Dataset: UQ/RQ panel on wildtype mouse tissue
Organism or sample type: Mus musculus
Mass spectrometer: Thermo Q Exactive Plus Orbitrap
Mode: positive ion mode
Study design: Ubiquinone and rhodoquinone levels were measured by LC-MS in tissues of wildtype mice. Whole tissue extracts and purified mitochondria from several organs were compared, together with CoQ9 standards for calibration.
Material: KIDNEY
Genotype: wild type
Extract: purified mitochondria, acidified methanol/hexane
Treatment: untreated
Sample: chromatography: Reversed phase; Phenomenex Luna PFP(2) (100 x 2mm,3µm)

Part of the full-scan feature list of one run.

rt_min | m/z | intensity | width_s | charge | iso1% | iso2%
4.62 | 817.599 | 3.5e5 | 3 | - | - | -
4.62 | 816.636 | 2.1e5 | 4 | - | - | -
4.63 | 649.519 | 2.6e6 | 4 | 1 | 44 | 13
4.63 | 675.531 | 5.7e5 | 4 | 1 | 52 | -
4.64 | 666.582 | 3.0e6 | 3 | 1 | 44 | -
4.64 | 627.528 | 1.4e6 | 4 | 1 | 50 | -
4.64 | 851.611 | 1.2e6 | 7 | 1 | 61 | -
4.64 | 644.600 | 1.1e6 | 4 | - | - | -
4.64 | 609.523 | 8.0e5 | 3 | - | - | -
4.64 | 626.589 | 7.2e5 | 3 | - | - | -
4.64 | 614.551 | 6.6e5 | 4 | - | - | -
4.64 | 629.552 | 4.0e5 | 8 | 1 | 39 | -
4.64 | 608.502 | 2.0e5 | 4 | - | - | -
4.65 | 924.270 | 4.9e6 | 2 | 1 | 86 | 79
4.65 | 615.494 | 4.4e6 | 4 | 1 | 41 | -
4.65 | 641.511 | 4.1e6 | 4 | 1 | 43 | -
4.65 | 929.239 | 1.1e6 | 3 | - | - | -
4.65 | 636.557 | 1.1e6 | 4 | 1 | 45 | -
4.65 | 610.538 | 9.8e5 | 4 | 1 | 39 | -
4.65 | 930.231 | 8.2e5 | 3 | 1 | 86 | 51
4.65 | 601.517 | 5.5e5 | 4 | 1 | 45 | -
4.65 | 889.232 | 2.7e5 | 3 | 1 | 90 | 79
4.65 | 945.204 | 2.2e5 | 3 | 1 | 76 | 69
4.65 | 620.533 | 2.0e5 | 4 | - | - | -
4.66 | 691.526 | 7.9e6 | 2 | 1 | 48 | -
4.66 | 686.571 | 2.4e6 | 2 | 1 | 50 | 16
4.66 | 790.248 | 1.3e6 | 3 | 1 | 76 | 61
4.66 | 707.502 | 9.5e5 | 3 | - | - | -
4.66 | 670.553 | 3.0e5 | 2 | - | - | -
4.66 | 694.541 | 2.1e5 | 2 | - | - | -
4.66 | 969.740 | 2.1e5 | 9 | 1 | 61 | -
4.66 | 805.578 | 3.8e5 | 3 | - | - | -
4.66 | 747.570 | 3.2e5 | 3 | 1 | 54 | -
4.66 | 865.588 | 2.5e5 | 9 | 1 | 62 | 48
4.67 | 795.629 | 5.8e5 | 3 | 1 | 46 | -
4.67 | 623.386 | 5.2e5 | 4 | 1 | 43 | 15
4.68 | 685.435 | 3.1e7 | 6 | 1 | 46 | 11
4.68 | 797.378 | 2.5e5 | 5 | - | - | -
4.69 | 906.714 | 2.9e5 | 6 | 1 | 76 | -
4.70 | 663.454 | 1.2e8 | 3 | 1 | 47 | 11
